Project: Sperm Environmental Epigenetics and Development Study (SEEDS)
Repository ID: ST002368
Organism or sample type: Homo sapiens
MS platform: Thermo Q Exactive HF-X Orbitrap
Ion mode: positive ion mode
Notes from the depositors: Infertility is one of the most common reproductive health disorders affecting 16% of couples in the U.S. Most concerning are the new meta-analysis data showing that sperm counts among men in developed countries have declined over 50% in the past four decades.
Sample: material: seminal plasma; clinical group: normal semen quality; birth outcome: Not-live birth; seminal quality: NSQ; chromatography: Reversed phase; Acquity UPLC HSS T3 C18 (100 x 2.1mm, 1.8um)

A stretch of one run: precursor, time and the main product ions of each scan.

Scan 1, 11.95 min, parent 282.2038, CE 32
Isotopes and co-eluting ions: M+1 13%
{"x": [250.1155,250.1777,282.2039], "int": [2,100,58]}

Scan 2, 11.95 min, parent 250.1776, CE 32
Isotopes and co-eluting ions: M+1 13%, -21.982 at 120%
{"x": [81.8807,250.1779], "int": [1,100]}

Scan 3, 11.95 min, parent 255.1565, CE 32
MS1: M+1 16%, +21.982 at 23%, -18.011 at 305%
{"x": [80.9482,84.9598,139.0719,164.9914,171.0815,183.0000,194.9991,196.9197,198.9274,208.9777,211.0300,212.9456,213.0107,222.9934,223.0625,223.1312,225.0446,226.9871,227.0279,240.9364,241.0422,241.9533], "int": [19,100,39,17,12,11,16,32,14,33,11,12,39,34,13,82,23,21,19,33,27,16]}

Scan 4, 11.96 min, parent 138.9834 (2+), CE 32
{"x": [50.3077,53.0855,53.2049,62.8369,64.8256,67.5366,68.8369,72.8078,75.0267,75.3075,80.3919,81.3384,88.9356,96.4317,125.6772,126.5485,140.7392,158.7698,170.9682,178.8462,212.0989,249.8858], "int": [88,88,89,92,84,88,92,90,89,81,93,85,90,90,85,89,94,100,97,92,90,83]}

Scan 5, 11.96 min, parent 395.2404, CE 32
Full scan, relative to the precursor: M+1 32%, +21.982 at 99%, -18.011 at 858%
{"x": [163.9804,353.0676,377.1587,381.0646,388.9061], "int": [44,67,89,100,53]}

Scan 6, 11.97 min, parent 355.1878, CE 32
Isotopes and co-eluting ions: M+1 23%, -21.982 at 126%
{"x": [285.1452,355.1877], "int": [1,100]}

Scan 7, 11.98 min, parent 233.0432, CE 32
{"x": [56.9653,84.9598,99.0810,100.9916,155.0382,156.9911,171.0069,173.0141,173.0487,173.0983,175.0020,183.0334,186.9999,187.0669,187.1137,189.0167,191.0593,201.0455,205.0102,205.0757,219.0282,219.0626], "int": [6,23,10,11,28,6,5,4,86,3,5,6,9,3,3,14,17,100,19,3,36,7]}

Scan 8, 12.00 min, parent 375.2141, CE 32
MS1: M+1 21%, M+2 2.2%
{"x": [357.2013,375.2141], "int": [2,100]}

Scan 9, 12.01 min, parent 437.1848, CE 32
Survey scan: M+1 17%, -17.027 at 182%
{"x": [57.0401,81.9848,126.0452,198.1484,297.0878,303.1593,355.1543,373.1676,391.1791,409.1864], "int": [5,4,5,5,4,9,5,19,100,23]}

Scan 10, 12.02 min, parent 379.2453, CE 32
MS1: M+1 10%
{"x": [269.1159,347.1609,361.1667,361.2561,377.1897,379.2484], "int": [1,1,4,9,4,100]}

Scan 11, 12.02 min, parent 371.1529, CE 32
{"x": [56.9646,165.0231,175.8075,183.0348,197.0483,300.1911,322.9521,353.1621,357.1944], "int": [18,24,15,23,15,14,25,100,31]}

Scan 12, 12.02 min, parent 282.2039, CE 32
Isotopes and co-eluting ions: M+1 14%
{"x": [250.1777,282.2036], "int": [100,61]}

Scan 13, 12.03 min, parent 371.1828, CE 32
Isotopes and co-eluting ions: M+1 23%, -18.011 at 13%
{"x": [235.9717,283.1354,310.9355,322.9467,353.1678,357.1982,371.1801], "int": [1,2,2,2,7,1,100]}

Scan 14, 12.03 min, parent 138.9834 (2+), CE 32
{"x": [67.8405,89.6472,109.0602,216.6948], "int": [87,90,100,92]}

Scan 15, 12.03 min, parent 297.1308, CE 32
{"x": [73.0472,84.9604,91.0570,129.0708,157.0664,169.1017,185.0977,195.1152,199.1121,208.8846,213.1268,225.0439,250.9012,253.8663,261.1669,265.0199,266.9991,279.1721,281.0495,283.0310,285.0448,297.1305], "int": [5,7,6,5,6,9,9,6,10,6,18,9,6,10,5,15,13,18,37,59,13,100]}

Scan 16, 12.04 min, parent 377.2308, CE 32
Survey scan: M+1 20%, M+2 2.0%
{"x": [302.1463,328.8931,349.4081,360.2251], "int": [28,26,38,100]}

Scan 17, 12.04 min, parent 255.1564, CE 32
{"x": [80.9479,84.9597,139.0727,164.9895,171.0814,186.9339,194.9989,196.9202,196.9574,208.9780,211.0302,212.9428,213.0102,222.9906,223.0637,223.1313,225.0439,226.9836,227.0271,240.9371,240.9964,241.0426], "int": [15,100,22,19,10,10,19,28,13,33,13,13,34,38,13,23,19,15,15,35,14,23]}

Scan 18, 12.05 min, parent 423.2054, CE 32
{"x": [80.9490,225.0452,329.1477,373.1703,391.1794,409.1903], "int": [18,18,29,19,100,47]}

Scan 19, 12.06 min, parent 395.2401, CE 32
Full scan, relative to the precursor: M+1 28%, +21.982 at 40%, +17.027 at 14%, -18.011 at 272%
{"x": [295.8258,333.1810,381.3914,395.2437], "int": [2,3,2,100]}

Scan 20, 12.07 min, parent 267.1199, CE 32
{"x": [84.9602,106.9641,173.2139,204.9812,222.8961,235.1310], "int": [91,36,35,37,41,100]}

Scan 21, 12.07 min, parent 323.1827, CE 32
{"x": [72.9373,84.9376,116.1386,144.9956,190.8723,191.8802,202.8748,206.8684,207.8760,208.8829,218.8686,220.8852,224.8777,236.8793,248.8756,252.8707,258.8634,276.8743,277.0962,290.9202,308.9383,323.1872], "int": [19,23,9,10,45,10,13,29,10,100,59,28,20,16,18,14,12,11,18,22,62,91]}

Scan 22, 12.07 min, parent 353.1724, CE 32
{"x": [82.9448,90.9776,283.1299,309.2028,317.2120,335.2234], "int": [34,29,100,44,62,34]}

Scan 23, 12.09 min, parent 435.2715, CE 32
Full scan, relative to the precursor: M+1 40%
{"x": [80.9491,321.1241,417.2268,435.2764], "int": [6,9,7,100]}

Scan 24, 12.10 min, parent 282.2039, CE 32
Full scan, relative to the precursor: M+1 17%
{"x": [250.1778,282.2047], "int": [100,62]}

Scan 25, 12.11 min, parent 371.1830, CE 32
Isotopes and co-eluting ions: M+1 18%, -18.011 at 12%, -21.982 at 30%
{"x": [83.0846,100.9408,103.1058,139.9072,304.9450,322.9489,353.1692,371.1806], "int": [2,2,2,2,3,2,8,100]}

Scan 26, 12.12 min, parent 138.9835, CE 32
{"x": [51.2661,72.4155,94.5393,95.0844], "int": [100,77,76,78]}

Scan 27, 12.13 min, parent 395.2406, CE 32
{"x": [132.9958,142.9806,144.9952,172.9914,173.0243,176.9859,179.0198,187.0074,191.0023,205.0186,213.0213,253.0484,323.1301,324.1319,359.1879,363.1920,377.1957,381.2037], "int": [12,20,13,25,17,34,16,19,42,12,15,14,100,12,14,38,70,85]}

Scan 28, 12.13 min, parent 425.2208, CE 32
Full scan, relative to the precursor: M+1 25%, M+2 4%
{"x": [223.0650,241.0739,267.0930,305.1840,331.1539,357.1736,375.1846,393.1949,411.2049,425.2269], "int": [3,5,2,6,2,9,35,100,32,7]}

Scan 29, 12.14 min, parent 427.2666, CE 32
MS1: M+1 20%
{"x": [377.1824,395.1794,413.1835,427.2672], "int": [1,4,2,100]}

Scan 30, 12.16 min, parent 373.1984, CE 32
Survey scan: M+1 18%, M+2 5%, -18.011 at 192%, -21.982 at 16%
{"x": [80.9461,201.0344,302.2132,355.1910], "int": [20,31,27,100]}

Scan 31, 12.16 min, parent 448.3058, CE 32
{"x": [59.4668,98.2410], "int": [97,100]}

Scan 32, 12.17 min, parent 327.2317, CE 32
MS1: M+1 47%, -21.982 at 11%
{"x": [84.9601,90.0747,98.9844,123.0422,143.0866,159.1191,171.1162,174.9937,201.1268,295.1962,313.2087,327.2300], "int": [17,6,47,8,10,7,10,13,9,8,9,100]}

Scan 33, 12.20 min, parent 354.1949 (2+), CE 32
{"x": [67.0544,81.0700,93.0699,105.0698,133.1014,161.1327,245.1904,263.2002,273.1832,299.2012,303.1632,304.1664,317.2105,321.1734,322.1768,329.1835,347.1914,354.1909,373.1686,374.1727,391.1794,392.1804], "int": [12,15,11,9,9,11,13,23,10,11,100,12,11,65,10,10,25,17,81,13,72,12]}

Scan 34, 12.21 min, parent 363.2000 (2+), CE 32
{"x": [81.0701,93.0707,109.1006,133.1014,175.1119,227.1787,245.1898,263.2025,273.1852,299.2000,303.1623,304.1679,317.2141,321.1728,322.1740,329.1763,347.1950,354.1970,354.6961,373.1684,374.1720,391.1781], "int": [16,12,9,9,10,11,13,30,12,18,100,11,11,64,9,10,22,24,10,84,13,71]}

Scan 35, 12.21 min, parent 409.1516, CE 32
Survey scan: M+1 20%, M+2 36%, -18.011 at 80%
{"x": [131.0002,140.9828,165.0207,181.0180,183.0328,185.0107,191.0368,203.0213,209.0103,221.0480,223.0267,237.0414,239.0587,265.0715,283.0829,303.1638,319.1201,321.1662,355.1552,373.1704,377.2090,391.1732], "int": [23,8,10,8,9,64,6,24,13,7,6,7,6,38,7,12,11,7,6,41,10,100]}

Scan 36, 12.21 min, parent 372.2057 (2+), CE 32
{"x": [131.0867,147.1174,161.1322,247.2041,263.1998,265.2172,299.1986,301.2136,302.8087,303.1627,321.1765,347.1875,354.1942,354.6987,355.1594,358.1994,374.1714,390.1470,391.1787,391.2865,392.1845,409.1938], "int": [10,10,10,10,26,10,16,13,11,75,49,15,48,20,11,20,10,11,100,12,14,14]}

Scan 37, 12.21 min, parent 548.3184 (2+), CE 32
{"x": [245.1893,263.1989,271.2070,281.1912,299.2002,302.8082,303.1626,317.2107,321.1737,335.2121,347.1842,354.1956,354.6955,355.1621,373.1684,391.1785,392.1828,409.1855,707.3755,725.3855,726.3776,743.3879], "int": [11,15,9,7,25,9,54,20,23,9,10,100,30,9,65,70,12,14,23,22,9,20]}

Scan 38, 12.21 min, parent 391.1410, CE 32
{"x": [131.0009,165.0222,167.0372,181.0174,183.0335,185.0112,193.0182,209.0083,211.0284,221.0472,222.0577,239.0594,247.1091,265.0687,283.0824,303.1636,321.1763,329.2107,347.1889,355.1575,373.1687,377.1907], "int": [7,25,8,10,13,21,12,7,8,18,7,11,12,32,8,38,19,16,10,20,100,14]}

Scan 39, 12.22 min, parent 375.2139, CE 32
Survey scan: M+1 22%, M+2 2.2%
{"x": [357.2052,375.2140], "int": [3,100]}

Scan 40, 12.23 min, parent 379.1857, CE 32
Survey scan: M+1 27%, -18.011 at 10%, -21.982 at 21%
{"x": [67.0543,81.0699,135.0033,161.0186,171.0393,187.0339,199.0345,201.0499,227.0636,269.1146,271.1278,283.1290,291.0997,295.1323,321.1390,323.1563,339.1928,347.1357,349.1731,359.1779,361.1733,377.1902], "int": [3,3,4,4,3,3,4,3,2,9,4,2,4,4,2,3,3,2,2,6,100,37]}

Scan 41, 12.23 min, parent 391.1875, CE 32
{"x": [131.0002,149.0228,165.0221,181.0176,183.0325,185.0117,193.0180,199.0275,203.0202,211.0275,221.0463,239.0583,247.1095,265.0672,283.0888,303.1643,321.1756,329.2088,347.1919,355.1580,373.1689,377.1914], "int": [7,10,17,7,20,17,8,6,9,10,11,16,9,29,10,29,24,9,10,17,100,15]}

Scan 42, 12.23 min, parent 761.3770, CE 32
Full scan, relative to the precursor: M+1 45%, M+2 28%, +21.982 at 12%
{"x": [63.9509,185.0123,203.0219,227.8647,237.0424,265.0765,321.1367,347.1298,389.1373,390.1390,391.1419,409.1539,623.9195], "int": [7,29,14,7,12,22,13,11,15,10,100,35,9]}

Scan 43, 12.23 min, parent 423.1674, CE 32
{"x": [165.0229,167.0378,183.0321,185.0125,193.0170,211.0281,221.0470,222.0582,239.0589,247.0574,247.1014,265.0659,283.0863,303.1645,321.1765,329.1739,347.1869,355.1588,373.1687,391.1791,391.2990,409.1908], "int": [8,2,6,2,4,2,9,2,5,3,5,9,5,16,8,3,4,9,45,100,3,34]}

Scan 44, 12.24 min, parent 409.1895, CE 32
{"x": [131.0009,140.9854,157.0162,183.0332,185.0111,185.0469,189.0055,203.0209,209.0113,211.0271,233.0859,237.0424,265.0723,303.1638,319.1222,321.1646,347.1266,359.1891,373.1653,377.1950,391.1683,409.1877], "int": [16,8,6,8,55,7,6,23,12,6,6,6,33,11,8,7,19,7,39,13,100,54]}

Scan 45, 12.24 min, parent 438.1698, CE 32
{"x": [318.1359,370.1258,374.1686,388.0405,388.1365,392.1834,406.1655], "int": [19,38,27,24,100,59,27]}

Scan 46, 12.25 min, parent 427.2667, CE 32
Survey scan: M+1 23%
{"x": [333.1702,395.1809,427.2669], "int": [1,1,100]}

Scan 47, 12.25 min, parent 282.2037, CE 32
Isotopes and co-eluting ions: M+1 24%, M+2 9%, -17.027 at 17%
{"x": [84.9596,250.1156,250.1777,253.8806,282.2047], "int": [3,2,100,3,68]}

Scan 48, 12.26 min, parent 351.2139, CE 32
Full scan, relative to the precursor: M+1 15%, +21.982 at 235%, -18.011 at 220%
{"x": [67.9339,103.9115,121.0664,202.8731,203.8802,218.8671,220.8840,258.8581,304.9435,315.1928,322.9560,333.2082,351.2138], "int": [4,5,4,27,5,30,22,6,25,7,38,8,100]}

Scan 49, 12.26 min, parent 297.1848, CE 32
{"x": [73.0470,81.0693,84.9594,169.0998,185.0098,185.0960,199.1127,213.1268,227.8866,253.8665,264.9159,265.0176,266.9998,268.8189,268.9140,271.8770,279.1741,281.0516,283.0295,283.9152,285.0434,297.1832], "int": [13,6,12,8,6,10,12,14,6,30,6,25,18,11,6,8,18,47,74,10,10,100]}

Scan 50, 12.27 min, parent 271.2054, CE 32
{"x": [84.9594,131.0860,145.0994,159.1157,173.0963,183.1178,187.1118,216.8742,224.8943,224.9545,253.1916,257.0367,257.1056,257.9048], "int": [100,46,26,36,38,50,29,25,35,39,57,50,32,31]}

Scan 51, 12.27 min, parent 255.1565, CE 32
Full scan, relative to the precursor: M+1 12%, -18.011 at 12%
{"x": [84.9601,139.0735,194.9999,196.9177,208.9761,213.0093,222.9939,240.9381,241.0367,255.1567], "int": [2,1,1,1,1,1,1,1,1,100]}

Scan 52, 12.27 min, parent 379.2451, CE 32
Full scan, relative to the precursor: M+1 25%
{"x": [199.0653,217.0752,347.1427,361.2485,377.1891,379.2481], "int": [2,2,1,9,1,100]}

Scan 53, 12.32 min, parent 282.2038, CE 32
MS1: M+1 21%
{"x": [250.1777,250.2372,253.8806,282.2054], "int": [100,4,3,72]}

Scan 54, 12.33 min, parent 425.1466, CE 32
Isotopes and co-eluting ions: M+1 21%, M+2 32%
{"x": [131.0002,143.0002,154.9992,157.0158,169.0152,170.9953,173.0111,181.0157,185.0114,195.0323,199.0276,203.0212,213.0423,225.0443,237.0784,263.0962,265.0390,283.0449,307.0813,345.1677,363.1526,407.1480], "int": [32,7,10,7,13,8,14,92,85,9,30,53,10,7,100,19,10,11,21,18,59,19]}

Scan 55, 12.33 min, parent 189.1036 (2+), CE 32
{"x": [56.9650,84.9597,92.9020,92.9498,104.9483,124.9292,133.0652,133.1014,142.9395,145.1015,147.0804,147.1166,156.9562,160.1003,161.0981,161.1301,171.0819,173.0123,173.0911,174.9965,175.0275,303.1272], "int": [8,50,11,7,10,100,10,10,75,6,6,6,6,8,9,7,6,6,12,7,5,6]}

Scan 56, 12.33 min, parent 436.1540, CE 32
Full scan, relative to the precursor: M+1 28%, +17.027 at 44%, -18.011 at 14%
{"x": [55.9346,72.9372,90.9476,144.9589,165.9712,360.1404], "int": [78,65,24,25,36,100]}

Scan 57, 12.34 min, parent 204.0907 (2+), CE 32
{"x": [74.2008,77.9749,84.0441,84.9600,87.9911,90.9477,125.9625,126.0551,128.0024,134.0591,138.0551,143.9730,157.9518,158.1190,161.9824,174.0995,175.9627,187.9785,189.9760,190.9965,333.2462], "int": [15,15,32,46,14,16,42,100,16,39,23,58,38,26,20,32,58,19,82,78,22]}

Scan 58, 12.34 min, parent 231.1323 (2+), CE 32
{"x": [76.4179,81.0703,84.9600,105.0334,110.3922,153.5482,171.1176,184.9538,185.0084,199.0253,201.0245,203.0183,213.1285,217.0336,220.8804,347.6743], "int": [13,20,38,16,13,11,18,20,23,43,15,24,23,100,15,15]}

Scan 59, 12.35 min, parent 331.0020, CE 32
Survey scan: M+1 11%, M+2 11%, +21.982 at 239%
{"x": [98.9842,100.9886,174.9921,176.9894,252.9968,313.1800], "int": [100,3,9,18,4,3]}

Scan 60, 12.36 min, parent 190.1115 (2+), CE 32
{"x": [56.9653,67.0545,81.0704,84.9599,101.0608,123.1169,125.9621,126.9277,141.0572,143.9398,143.9724,158.0112,161.9837,165.0937,174.0985,174.6006,175.9934,176.0243,181.1066,183.1027,225.0797,243.0908], "int": [17,11,33,64,12,11,24,12,12,15,48,30,27,34,100,13,11,19,13,36,13,31]}
